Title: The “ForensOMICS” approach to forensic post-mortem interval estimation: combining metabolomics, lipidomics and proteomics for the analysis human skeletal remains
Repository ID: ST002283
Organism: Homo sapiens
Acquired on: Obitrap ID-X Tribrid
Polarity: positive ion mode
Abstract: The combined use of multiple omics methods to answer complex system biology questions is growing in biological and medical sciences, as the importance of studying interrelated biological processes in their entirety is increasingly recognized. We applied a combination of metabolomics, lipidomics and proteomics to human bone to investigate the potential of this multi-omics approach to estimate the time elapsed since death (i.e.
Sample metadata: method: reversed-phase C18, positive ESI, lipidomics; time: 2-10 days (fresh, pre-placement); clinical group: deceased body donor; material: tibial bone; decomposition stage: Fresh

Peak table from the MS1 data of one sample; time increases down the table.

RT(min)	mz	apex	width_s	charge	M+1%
8.01	439.3829	7.8e5	19	-	-
8.01	683.9726	6.7e5	8	-	-
8.01	770.6084	6.6e5	3	-	-
8.01	665.9213	6.5e5	20	-	-
8.02	990.7960	3.5e6	11	-	-
8.02	712.6061	2.8e6	15	1	54
8.02	842.6700	1.8e6	6	1	53
8.02	748.6114	1.5e6	7	-	-
8.02	710.5566	1.5e6	6	1	46
8.02	827.6794	1.5e6	10	-	-
8.02	881.6859	1.5e6	19	-	-
8.02	1009.8456	1.1e6	17	1	66
8.02	781.6359	1.0e6	16	-	-
8.02	887.6092	1.0e6	10	-	-
8.02	690.9970	9.6e5	13	-	-
8.02	877.6637	9.2e5	24	-	-
8.02	742.6193	8.7e5	5	-	-
8.02	1007.8306	8.5e5	16	-	-
8.02	797.4979	7.7e5	4	-	-
8.02	757.0361	6.7e5	5	-	-
8.02	982.8281	6.6e5	10	-	-
8.02	645.4974	6.6e5	3	-	-
8.02	932.1377	6.6e5	6	-	-
8.03	772.6177	3.0e6	7	1	41
8.03	980.8133	1.0e6	17	-	-
8.03	745.5890	6.7e5	16	-	-
8.04	942.7085	1.4e6	7	-	-
8.04	803.6004	1.1e6	7	1	44
8.04	978.8243	8.8e5	4	-	-
8.04	837.0902	7.7e5	35	-	-
8.04	1126.8298	7.2e5	17	-	-
8.04	584.4371	6.7e5	25	-	-
8.04	689.5258	6.7e5	10	-	-
8.05	828.6554	3.1e6	6	1	50
8.05	826.6750	3.0e6	12	-	-
8.05	685.5803	2.2e6	6	-	-
8.05	750.6242	1.4e6	7	1	68
8.05	868.6836	8.1e5	6	1	73
8.05	834.6134	7.3e5	21	-	-
8.06	899.6939	2.4e6	10	1	63
8.06	991.7997	2.4e6	12	-	-
8.06	1008.8414	2.0e6	13	-	-
8.06	806.6495	1.8e6	14	1	49
8.06	1006.8275	1.7e6	8	-	-
8.06	989.7844	7.6e5	6	-	-
8.06	558.4168	7.5e5	6	-	-
8.06	898.7609	7.4e5	6	-	-
8.06	552.3524	6.8e5	7	-	-
8.06	1025.8410	6.5e5	6	-	-
8.07	537.5357	2.3e6	5	1	32
8.08	852.6915	2.0e6	10	1	58
8.08	582.5933	1.1e6	4	-	-
8.08	612.5019	6.7e5	6	-	-
8.08	755.6209	6.7e5	7	-	-
8.08	862.6755	2.3e6	11	-	-
8.08	563.4033	1.9e6	12	-	-
8.08	981.8162	1.0e6	12	-	-
8.08	612.4271	9.6e5	19	-	-
8.08	508.3262	9.3e5	27	-	-
8.08	1036.8722	7.3e5	10	-	-
8.09	712.5718	1.6e6	5	1	52
8.09	698.5924	8.0e5	4	-	-
8.10	782.6134	1.0e6	6	1	51
8.12	762.6247	9.1e5	9	-	-
8.12	829.6155	8.2e5	10	-	-
8.12	493.6511	6.8e5	5	-	-
8.13	792.6345	3.5e6	6	1	46
8.13	776.6401	1.1e6	7	-	-
8.13	942.7385	7.0e5	7	-	-
8.13	594.9471	6.6e5	17	-	-
8.14	923.6938	2.8e6	20	1	66
8.14	800.6233	1.9e6	6	1	65
8.14	738.5875	1.7e6	7	1	40
8.14	752.5587	6.4e5	3	-	-
8.15	917.7082	1.6e6	11	-	-
8.15	898.6840	7.1e5	11	-	-
8.15	932.7174	7.1e5	9	-	-
8.16	804.6349	1.7e6	12	-	-
8.16	942.7892	1.1e6	13	-	-
8.16	716.5522	9.7e5	15	-	-
8.16	841.6167	7.1e5	5	-	-
8.17	907.7003	1.5e6	20	-	-
8.17	827.6407	1.0e6	9	-	-
8.17	832.6688	8.4e5	14	-	-
8.17	700.5694	7.5e5	4	-	-
8.17	523.0017	6.5e5	7	-	-
8.18	715.5485	1.3e6	11	-	-
8.18	621.3931	8.6e5	10	-	-
8.18	866.5984	8.1e5	6	-	-
8.18	612.7610	7.2e5	6	-	-
8.18	757.0356	6.9e5	14	-	-
8.19	949.7163	2.7e6	34	-	-
8.19	552.5351	2.1e6	4	1	33
8.19	534.5245	1.5e6	5	-	-
8.19	534.3874	1.4e6	4	-	-
8.19	814.6365	1.2e6	15	-	-
8.19	714.5881	1.1e6	6	1	51
8.19	824.6958	1.1e6	18	-	-
8.19	826.6386	1.1e6	9	-	-
8.19	805.6385	1.0e6	17	-	-
8.19	598.0860	1.0e6	24	-	-
8.19	986.7653	7.9e5	15	-	-
8.19	771.6523	7.4e5	3	-	-
8.19	868.6832	7.2e5	6	-	-
8.19	843.6743	7.0e5	6	1	78
8.20	750.5876	3.0e6	6	1	51
8.20	753.4722	7.6e5	4	2	71
8.20	784.5829	6.8e5	4	-	-
8.21	796.6649	3.3e6	9	1	49
8.21	741.5644	1.1e6	12	-	-
8.21	554.0597	9.0e5	23	-	-
8.21	599.3796	6.6e5	3	-	-
8.22	773.5890	1.0e6	4	-	-
8.24	765.6433	3.2e6	10	-	-
8.24	994.7540	2.0e6	10	-	-
8.25	726.6241	6.5e5	12	-	-
8.26	823.6849	2.2e6	19	-	-
8.26	851.7129	3.2e6	22	-	-
8.26	505.8919	1.5e6	9	-	-
8.26	810.5981	1.1e6	6	-	-
8.26	698.5931	9.0e5	6	1	58
8.26	742.5686	7.2e5	7	-	-
8.26	823.6471	7.2e5	6	-	-
8.27	799.6052	1.1e6	16	-	-
8.27	959.8089	8.5e5	21	-	-
8.27	709.9476	6.5e5	4	-	-
8.28	856.6853	2.4e6	5	1	71
8.28	840.6551	1.3e6	5	-	-
8.28	837.0909	1.2e6	16	-	-
8.28	766.6509	1.1e6	10	-	-
8.28	597.7515	9.6e5	13	-	-
8.28	957.7872	9.5e5	31	-	-
8.28	775.9866	9.5e5	16	-	-
8.28	859.1036	9.1e5	5	-	-
8.28	909.7954	8.5e5	7	-	-
8.28	637.1159	8.4e5	3	-	-
8.28	780.6713	7.4e5	9	-	-
8.28	770.6126	7.3e5	3	-	-
8.28	601.4709	6.9e5	4	-	-
8.28	596.5090	6.9e5	10	-	-
8.28	496.3851	6.4e5	17	-	-
8.29	682.5619	3.0e6	8	1	45
8.29	781.6216	1.6e6	4	-	-
8.29	875.7150	1.4e6	28	-	-
8.29	636.4462	1.4e6	3	-	-
8.29	578.4134	1.3e6	21	-	-
8.29	568.7351	9.3e5	14	-	-
8.29	888.6922	8.2e5	32	-	-
8.29	621.3933	7.8e5	9	-	-
8.29	926.7927	7.5e5	6	-	-
8.29	797.5896	7.2e5	5	-	-
8.29	643.9086	7.1e5	2	-	-
8.30	808.6306	1.7e6	8	1	57
8.30	753.9736	7.8e5	6	-	-
8.30	716.6023	7.2e5	4	-	-
8.30	815.6407	6.7e5	12	-	-
8.31	846.6810	3.3e6	16	1	65
8.31	973.7881	3.0e6	23	-	-
8.31	714.5882	1.9e6	5	1	59
8.31	796.6289	1.7e6	8	1	57
8.31	856.7247	7.0e5	9	-	-
8.32	665.9216	7.0e5	6	-	-
8.33	833.6485	2.6e6	6	1	54
8.35	583.4111	1.1e6	9	-	-
8.35	519.3775	8.1e5	9	-	-
8.36	799.6485	2.0e6	15	-	-
8.36	712.6085	3.2e6	5	1	49
8.36	790.6559	1.8e6	12	1	63
8.36	882.7403	1.4e6	19	-	-
8.36	945.6508	9.2e5	13	-	-
8.36	1010.7478	8.9e5	12	-	-
8.36	557.4449	7.7e5	28	-	-
8.36	877.6627	6.4e5	3	-	-
8.37	993.8155	3.1e6	12	-	-
8.37	822.6447	1.4e6	6	1	55
8.37	807.6388	1.1e6	5	-	-
8.37	779.6223	8.7e5	5	-	-
8.37	841.6161	7.7e5	4	-	-
8.37	830.6185	7.0e5	3	-	-
8.38	684.2033	3.0e6	5	1	64
8.38	549.4883	2.7e6	5	1	50
8.38	754.6543	1.8e6	5	1	54
8.38	696.5777	1.5e6	7	-	-
8.38	697.5812	1.1e6	7	-	-
8.38	745.5592	1.0e6	6	-	-
8.38	968.1660	9.6e5	7	-	-
8.38	367.3370	9.5e5	10	-	-
8.38	733.5973	8.7e5	11	-	-
8.38	622.4401	8.3e5	14	-	-
8.38	508.3260	7.7e5	5	-	-
8.38	825.6208	6.6e5	6	-	-
8.39	369.3527	2.9e6	4	1	37
8.39	651.4559	1.2e6	15	-	-
8.39	761.5832	8.3e5	3	-	-
8.39	1155.9706	7.2e5	4	-	-
8.40	771.5742	1.5e6	4	1	53
8.40	519.0432	1.1e6	20	-	-
8.40	593.0886	9.6e5	48	-	-
8.40	883.7441	8.7e5	14	-	-
8.40	687.9345	8.2e5	13	-	-
8.40	735.0233	7.0e5	13	-	-
8.41	708.5780	2.8e6	13	1	49
8.41	589.4809	2.6e6	6	-	-
8.41	660.5568	1.4e6	6	-	-
8.41	558.4171	8.9e5	11	-	-
8.42	863.6796	3.5e6	4	-	-
8.42	848.6964	3.4e6	19	1	60
8.42	928.7605	3.3e6	8	1	81
8.42	994.7542	3.3e6	7	1	66
8.42	739.6278	2.1e6	11	-	-
8.42	722.5935	1.9e6	10	-	-
8.42	956.7859	1.5e6	9	-	-
8.42	1038.7772	1.1e6	16	-	-
8.42	933.7163	9.2e5	15	-	-
8.42	1126.8304	9.2e5	24	-	-
8.42	690.9970	8.6e5	11	-	-
8.42	848.6595	8.1e5	18	-	-
8.42	731.9607	8.0e5	35	-	-
8.42	584.4370	7.6e5	19	-	-
8.42	767.6578	6.8e5	4	-	-
8.42	716.5520	6.5e5	6	-	-
8.43	1140.8187	1.9e6	18	-	-
8.43	844.6672	1.6e6	4	1	59
8.43	716.6047	1.1e6	4	1	63
8.43	979.7611	1.0e6	74	-	-
8.43	872.6984	9.9e5	6	-	-
8.43	873.6821	7.0e5	13	-	-
8.44	1182.9899	9.2e5	3	-	-
8.45	856.6848	2.6e6	6	-	-
8.45	882.6996	2.1e6	7	-	-
8.45	843.6316	1.9e6	6	-	-
8.45	828.7158	1.7e6	8	-	-
8.45	723.5972	9.7e5	10	-	-
8.45	817.6144	7.7e5	15	-	-
8.45	819.5106	7.5e5	19	2	72
8.45	910.1243	7.1e5	9	-	-
8.46	612.5476	2.7e6	8	-	-
8.46	788.6423	2.7e6	9	-	-
8.46	700.6093	2.7e6	5	1	54
8.46	734.5951	1.4e6	10	-	-
8.46	753.4718	1.4e6	15	2	53
8.46	728.6365	1.3e6	6	-	-
8.46	640.5361	1.1e6	32	-	-
8.46	775.4852	1.1e6	5	-	-
8.46	483.8790	1.1e6	5	-	-
8.46	797.6320	1.0e6	4	-	-
8.46	844.5865	9.6e5	21	-	-
8.46	797.4978	8.9e5	18	-	-
8.46	601.4706	7.8e5	12	-	-
8.46	990.1799	7.3e5	3	-	-
8.46	496.3854	6.7e5	5	-	-
8.47	815.0781	1.1e6	14	-	-
8.48	733.5577	1.6e6	5	-	-
8.48	789.6449	1.4e6	7	-	-
8.48	747.5703	1.0e6	21	-	-
8.48	452.3953	7.9e5	29	-	-
8.48	639.5758	7.2e5	2	-	-
8.49	827.7129	3.3e6	8	-	-
8.49	843.7066	1.5e6	23	-	-
8.49	978.7586	1.3e6	26	-	-
8.49	908.7524	1.1e6	16	-	-
8.49	593.5143	1.0e6	8	-	-
8.49	909.7953	8.5e5	6	-	-
8.49	823.6478	7.4e5	8	-	-
8.50	900.7287	3.2e6	11	-	-
8.50	883.7015	3.1e6	11	-	-
8.50	731.5802	2.0e6	5	1	38
8.50	942.7367	1.6e6	14	-	-
8.50	981.7784	1.4e6	14	-	-
8.50	869.6462	1.2e6	5	-	-
8.50	816.6750	1.0e6	8	-	-
8.50	989.7836	1.0e6	44	-	-
8.50	902.7040	9.6e5	5	-	-
8.50	872.7449	8.3e5	5	-	-
8.50	554.0597	7.6e5	5	-	-
8.50	668.9842	7.4e5	7	-	-
8.53	780.6691	3.2e6	7	1	68
8.53	814.6720	2.7e6	14	1	44
8.53	886.7269	2.2e6	4	1	49
8.53	829.6162	1.5e6	6	1	49
8.53	757.5955	1.3e6	13	1	72
8.53	713.0104	1.3e6	3	-	-
8.53	968.1661	1.0e6	7	-	-
8.53	775.4845	1.0e6	20	-	-
8.53	1024.8374	9.1e5	5	-	-
8.53	558.4169	8.6e5	6	-	-
8.53	524.3749	8.6e5	15	-	-
8.53	874.6754	8.4e5	3	-	-
8.53	593.0888	6.8e5	5	-	-
8.53	806.6873	6.5e5	4	-	-
8.54	891.7095	2.4e6	8	-	-
8.54	568.4006	1.0e6	18	-	-
8.54	764.6031	9.6e5	4	-	-
8.54	700.5575	9.2e5	11	-	-
8.55	549.0625	1.0e6	4	-	-
8.55	696.6502	9.3e5	6	-	-
8.56	553.7254	1.2e6	60	-	-
8.56	557.4446	6.9e5	11	-	-
8.57	761.6526	2.6e6	5	1	46
8.57	899.6946	2.3e6	29	-	-
8.57	873.6813	9.7e5	9	-	-
8.57	844.7105	9.2e5	6	-	-
8.58	916.7229	3.5e6	21	1	56
8.58	641.5117	2.7e6	6	1	50
8.58	737.6124	2.5e6	9	-	-
8.58	717.6224	2.1e6	12	-	-
8.58	980.7738	1.9e6	30	-	-
8.58	831.6940	1.7e6	8	-	-
8.58	619.5294	1.5e6	6	-	-
8.58	749.6123	1.1e6	5	-	-
8.58	1082.8036	9.0e5	31	-	-
8.58	831.6311	8.8e5	6	-	-
8.58	819.5107	8.5e5	12	-	-
8.58	744.6499	6.5e5	3	-	-
8.59	686.5574	9.3e5	3	-	-
8.59	910.1242	7.9e5	9	-	-
8.59	628.4994	7.3e5	9	-	-
8.59	700.5679	6.8e5	3	-	-
8.60	664.5874	2.0e6	6	1	53
8.61	844.5862	9.4e5	12	-	-
8.61	924.6410	9.2e5	35	-	-
8.61	797.4980	7.1e5	7	-	-
8.62	774.6238	1.6e6	7	1	54
8.62	622.4398	6.9e5	6	-	-
8.64	899.7685	1.3e6	6	-	-
8.64	982.7878	1.0e6	28	-	-
8.64	909.7951	8.3e5	9	-	-
8.64	612.4274	8.3e5	5	-	-
8.65	843.6315	2.4e6	6	1	47
8.65	934.7318	2.3e6	49	-	-
8.65	528.4067	1.1e6	12	-	-
8.65	778.6181	8.5e5	8	-	-
8.65	616.9600	8.2e5	11	-	-
8.65	803.6595	7.0e5	8	-	-
8.66	779.6588	2.7e6	13	-	-
8.66	513.4192	7.7e5	12	-	-
8.67	698.5928	1.4e6	12	1	51
8.67	549.0625	1.1e6	8	-	-
8.67	592.5671	8.2e5	7	-	-
8.67	597.7513	6.8e5	5	3	131
8.68	959.8096	2.1e6	16	-	-
8.68	884.7101	1.9e6	21	-	-
8.68	908.7131	1.6e6	50	-	-
8.68	811.6054	1.6e6	5	1	59
8.68	1008.8431	1.4e6	10	1	54
8.68	982.8287	1.3e6	15	-	-
8.68	854.6695	1.2e6	4	-	-
8.68	869.6468	1.2e6	6	-	-
8.68	866.6005	9.7e5	15	-	-
8.68	1170.8561	9.7e5	32	-	-
8.68	491.8766	8.1e5	11	-	-
8.68	817.6453	7.2e5	8	-	-
8.69	935.7332	2.4e6	31	-	-
8.69	833.6707	8.6e5	5	-	-
8.69	626.5351	8.4e5	3	-	-
8.69	628.4994	7.0e5	5	-	-
8.69	1006.7882	6.6e5	6	-	-
8.70	971.7548	2.0e6	17	-	-
8.70	873.6836	8.6e5	4	-	-
8.71	700.5712	1.8e6	5	1	68
8.71	741.6067	9.9e5	3	-	-
8.71	900.6957	8.3e5	9	-	-
8.71	442.3381	6.6e5	4	-	-
8.72	748.6207	3.0e6	6	1	53
8.72	607.7646	9.2e5	5	-	-
8.72	788.6416	7.8e5	9	-	-
8.73	755.5788	7.2e5	5	-	-
8.74	828.6798	9.9e5	4	-	-
8.75	968.7460	6.8e5	4	-	-
8.76	738.5890	1.7e6	5	1	59
8.76	888.6921	1.6e6	7	1	64
8.76	731.5433	1.5e6	5	-	-
8.76	945.6505	9.9e5	8	-	-
8.76	871.6621	8.7e5	21	-	-
8.76	656.5309	7.8e5	11	-	-
8.76	968.1663	6.9e5	5	-	-
8.76	557.4446	6.6e5	14	-	-
8.77	914.7080	1.3e6	12	-	-
8.78	852.6913	3.4e6	6	1	44
8.78	801.6214	2.3e6	5	1	49
8.78	960.7490	1.6e6	29	1	74
8.78	732.5470	1.4e6	10	-	-
8.78	757.5585	7.9e5	4	-	-
8.79	958.8056	3.1e6	18	-	-
8.79	994.8270	2.9e6	14	1	55
8.79	921.6836	1.3e6	13	-	-
8.79	976.7438	9.8e5	20	-	-
8.79	837.6995	9.3e5	8	-	-
8.79	1022.7840	8.9e5	12	-	-
8.79	1004.7747	8.4e5	16	-	-
8.79	714.5846	8.1e5	11	-	-
8.79	789.6137	7.4e5	13	-	-
8.79	986.7638	7.2e5	6	-	-
8.79	598.0858	6.8e5	13	-	-
8.80	929.7408	2.2e6	18	-	-
8.80	924.6406	9.1e5	4	-	-
8.80	554.0596	7.0e5	7	-	-
8.80	967.6638	6.8e5	4	-	-
8.81	759.5734	1.3e6	4	1	62
8.81	735.0233	7.2e5	10	-	-
